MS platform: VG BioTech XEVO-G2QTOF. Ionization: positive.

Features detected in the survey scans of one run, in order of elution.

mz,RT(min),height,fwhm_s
710.191,2.60,5.9e2,5
235.142,2.60,5.4e2,5
692.169,2.60,3.1e2,5
456.144,2.60,1.8e2,6
113.961,2.60,1.5e2,17
519.137,2.60,1.2e2,6
516.123,2.61,3.7e2,2
474.172,2.61,3.1e2,5
747.159,2.61,2.4e2,15
658.147,2.62,4.8e2,5
151.109,2.62,2.9e2,4
169.976,2.62,2.1e2,13
693.192,2.62,1.6e2,6
143.102,2.62,1.3e2,2
153.054,2.62,1.3e2,7
110.020,2.63,3.2e2,5
518.142,2.63,3.2e2,6
499.133,2.63,2.6e2,7
186.956,2.63,2.6e2,10
499.114,2.63,2.6e2,3
115.075,2.63,2.5e2,7
83.084,2.63,1.7e2,2
317.100,2.63,1.5e2,4
130.965,2.63,3.6e2,11
689.171,2.63,2.6e2,13
99.081,2.63,2.6e2,5
361.123,2.63,2.4e2,3
447.133,2.63,2.3e2,3
711.218,2.63,1.8e2,4
125.097,2.63,1.5e2,6
803.135,2.63,1.3e2,4
185.116,2.63,1.3e2,5
404.226,2.64,3.5e2,3
447.115,2.64,2.9e2,7
353.090,2.64,2.9e2,1
273.060,2.64,2.3e2,3
705.166,2.65,4.0e2,7
708.195,2.65,3.3e2,2
354.117,2.65,2.7e2,2
499.122,2.65,2.4e2,9
